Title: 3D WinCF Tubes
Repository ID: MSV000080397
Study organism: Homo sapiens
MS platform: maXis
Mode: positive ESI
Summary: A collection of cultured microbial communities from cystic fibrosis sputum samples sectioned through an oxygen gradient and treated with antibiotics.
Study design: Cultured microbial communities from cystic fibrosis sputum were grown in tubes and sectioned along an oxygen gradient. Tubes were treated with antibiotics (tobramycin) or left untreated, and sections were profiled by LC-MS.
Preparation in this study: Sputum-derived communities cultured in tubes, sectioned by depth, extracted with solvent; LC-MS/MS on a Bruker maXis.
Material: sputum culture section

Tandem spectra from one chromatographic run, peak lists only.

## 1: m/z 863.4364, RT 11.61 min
strong (>30%): 863.436
medium (5-30%): 87.054 88.047 89.057 119.081 120.087 121.108 124.079 133.063 146.996 218.920 222.096 251.185 264.136 320.146 321.147 346.163 413.215 414.220 427.246 428.254 429.252 430.245 558.280 574.354 576.901 577.302 861.611

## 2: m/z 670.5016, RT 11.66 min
strong (>30%): 670.503
medium (5-30%): 87.037 177.086 204.133 558.380 560.382 666.585
weak (<5%): 117.086 125.094 181.046 188.905 205.135 207.165 221.141 226.952 239.093 240.087 277.125 278.128 330.383 333.200 337.193 389.225 429.250 447.250 497.369 559.380 668.601

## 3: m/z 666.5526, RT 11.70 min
strong (>30%): 204.136 276.123 294.132
medium (5-30%): 119.043 121.075 129.834 133.093 149.125 174.121 175.038 178.132 184.059 199.138 202.120 204.166 205.139 208.072 217.916 220.141 230.122 250.140 251.144 264.267 277.123 558.376 663.462 664.475 664.529

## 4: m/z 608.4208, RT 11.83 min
strong (>30%): 608.421
weak (<5%): 147.016 166.095 168.140 208.118 241.214 255.232 264.282 277.128 282.278 299.280 309.276 313.264 313.320 323.250 326.198 335.192 339.295 354.328 380.160 382.788 403.136 457.338 487.501 528.932 545.421 565.271 572.128

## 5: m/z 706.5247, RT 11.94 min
strong (>30%): 184.070 706.523
medium (5-30%): 86.095 137.106 165.155 177.061 177.156 185.082 186.074 207.133 242.113 259.178 263.194 372.171 377.250 418.245 438.291 463.295 499.374 574.493 595.401 612.499 638.494 689.435 703.498 703.555 704.573 704.590

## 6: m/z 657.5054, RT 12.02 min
strong (>30%): 657.504
medium (5-30%): 107.080 156.064 162.048 162.905 223.253 272.098 289.156 309.192 317.241 319.225 320.226 321.244 322.350 329.206 337.222 340.291 341.326 342.318 372.275 375.245 380.322 412.348 421.370 463.322 485.217 587.425 655.585

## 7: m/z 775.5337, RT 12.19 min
strong (>30%): 184.069 775.533
medium (5-30%): 101.067 194.996 206.081 220.066 221.082 239.084 249.069 250.078 266.075 267.084 268.084 282.271 285.093 286.106 287.097 288.163 307.150 313.270 390.174 393.223 437.229 493.285 548.451 588.789 661.627 719.444

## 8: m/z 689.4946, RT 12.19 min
strong (>30%): 689.495
medium (5-30%): 135.098 167.065 188.077 222.903 237.983 239.051 239.162 263.165 287.188 316.873 339.155 353.120 356.062 360.223 361.223 363.240 382.181 403.067 452.961 461.466 467.253 560.514 577.364 578.364 652.590 670.613 686.429

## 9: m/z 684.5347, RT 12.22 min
strong (>30%): 221.040 239.053
medium (5-30%): 149.056 160.979 162.009 162.042 175.036 177.049 182.014 193.045 196.068 199.990 211.052 216.917 222.041 226.953 253.093 257.068 277.096 313.119 313.173 325.266 351.184 423.904 448.926 496.461 553.323 665.522

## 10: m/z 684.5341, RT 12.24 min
strong (>30%): 239.052
medium (5-30%): 93.063 121.059 132.014 149.055 176.064 177.060 179.057 179.097 184.889 195.063 221.041 226.953 257.055 260.082 295.113 307.186 312.287 313.121 314.129 315.142 351.174 425.249 531.385 546.480 558.474 577.369 617.518

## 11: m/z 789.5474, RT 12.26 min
strong (>30%): 184.071 789.544
medium (5-30%): 124.996 149.052 154.991 162.049 163.004 169.044 177.087 185.076 235.099 236.098 279.084 341.286 346.155 353.160 374.972 414.349 420.885 437.372 461.288 542.499 649.503 663.500 729.524 751.504 786.580 787.596

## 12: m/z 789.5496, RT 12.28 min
strong (>30%): 184.071 789.548
medium (5-30%): 124.085 205.135 221.135 235.098 236.094 279.088 354.160 677.420 729.531 786.586 787.595
weak (<5%): 82.073 145.998 207.116 224.098 234.023 243.179 280.085 461.745 481.328 491.345 507.403 601.866 674.445 674.585 782.686

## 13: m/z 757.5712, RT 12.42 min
strong (>30%): 184.071 757.567
medium (5-30%): 95.127 97.095 98.916 149.060 158.966 162.049 185.072 185.998 214.094 226.105 353.143 369.232 383.290 441.297 450.393 465.399 479.324 515.437 563.894 601.437 626.651 644.108 645.433 691.512 755.584 755.682

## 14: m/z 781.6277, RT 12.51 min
strong (>30%): 279.085 297.096 353.157
medium (5-30%): 146.979 184.068 207.098 215.064 217.083 233.082 244.135 246.145 261.076 274.140 280.087 297.155 298.101 336.141 354.159 392.205 409.218 521.393 577.517 595.416 599.498 651.473 723.492 779.478
weak (<5%): 262.081

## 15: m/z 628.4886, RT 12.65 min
strong (>30%): 560.499 561.505
medium (5-30%): 111.120 117.065 174.155 189.140 254.984 263.255 300.068 327.280 393.432 480.308 484.727 539.652 559.550 562.506 626.447
weak (<5%): 187.081 302.058 314.285 327.780 365.194 423.360 446.402 449.385 559.470 575.523 586.380

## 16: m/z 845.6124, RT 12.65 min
strong (>30%): 845.611
medium (5-30%): 88.047 90.971 113.090 176.057 184.073 189.086 199.043 226.955 229.086 236.086 279.085 297.100 298.098 382.854 431.873 486.948 505.015 521.334 560.496 583.486 603.525 671.490 740.574 784.595 785.599 800.257 842.671

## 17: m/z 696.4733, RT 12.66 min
strong (>30%): 560.501 561.505
medium (5-30%): 81.067 216.913 235.064 253.068 329.184 367.332 382.329 494.774 544.501 560.905 562.499 639.491 641.361 692.509 694.634
weak (<5%): 158.971 181.045 191.124 285.826 328.143 408.313 438.220 440.349 560.604 653.599 694.770

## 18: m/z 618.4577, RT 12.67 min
strong (>30%): 560.501 561.503
medium (5-30%): 80.940 167.041 176.062 190.018 225.039 229.959 243.833 263.184 284.064 291.130 308.259 358.061 359.066 409.414 416.378 422.992 492.557 505.345 526.429 535.715 562.506 562.558 601.495 615.149 615.583 616.570

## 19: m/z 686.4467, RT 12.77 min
strong (>30%): 560.500
medium (5-30%): 135.001 139.096 161.083 161.960 200.954 209.143 236.153 239.051 241.071 253.060 280.171 280.957 316.873 338.263 397.083 487.277 511.418 560.928 561.505 561.634 562.513 598.558 619.381 624.914 647.568 683.545 684.573

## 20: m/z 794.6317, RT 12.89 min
strong (>30%): 146.976 181.046 348.143 349.148 686.450
medium (5-30%): 87.976 116.086 130.156 131.041 182.053 199.028 227.128 250.112 253.069 258.151 286.140 304.153 330.127 366.149 405.298 422.219 560.494 725.557 726.564 728.556 790.555 791.552 792.570

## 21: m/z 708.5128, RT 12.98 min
strong (>30%): 495.265 551.328 552.334 607.391 608.401 663.453 704.510 705.522
medium (5-30%): 172.980 184.073 185.088 200.952 226.946 276.163 295.020 322.160 323.165 369.164 436.299 440.200 480.204 496.261 593.395 607.267 664.460 665.458 705.646 706.521

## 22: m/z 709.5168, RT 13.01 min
strong (>30%): 495.267 496.265 551.330 607.388 608.394 663.455 664.458
medium (5-30%): 147.011 151.079 176.062 215.122 306.170 329.232 337.150 337.201 381.402 434.277 480.283 499.949 509.870 552.330 609.397 639.492 653.380 665.462 705.517 706.524 707.524

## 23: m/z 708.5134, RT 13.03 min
strong (>30%): 495.268 496.268 551.327 552.333 607.391 608.394 663.459 664.459
medium (5-30%): 184.069 186.088 231.022 242.959 269.812 383.128 434.294 439.206 440.217 449.302 495.340 584.607 609.394 663.393 664.543 664.781 665.457 704.514 705.522 708.510

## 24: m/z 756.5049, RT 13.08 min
strong (>30%): 184.070
medium (5-30%): 94.060 95.056 95.082 96.056 97.071 98.067 101.064 117.090 164.008 183.945 185.072 253.070 255.196 354.810 396.837 428.075 433.260 455.171 551.328 591.499 607.395 663.449 664.452 665.444 685.431 686.439 697.486

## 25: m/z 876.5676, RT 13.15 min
strong (>30%): 213.109 214.109 217.107
medium (5-30%): 86.090 147.006 190.013 208.150 210.116 211.158 214.248 215.129 216.122 216.154 218.136 218.922 270.229 283.020 311.918 594.510 603.539 604.535 689.642 690.644 750.527 768.437 808.582 809.677 810.599

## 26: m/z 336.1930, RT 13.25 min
strong (>30%): 296.149 336.193
medium (5-30%): 107.054 119.067 124.081 126.052 132.067 147.089 149.065 159.076 185.083 186.099 190.095 196.083 201.109 211.089 213.111 214.096 218.068 227.140 230.137 238.088 250.144 254.142 279.116 296.203 297.160 319.156
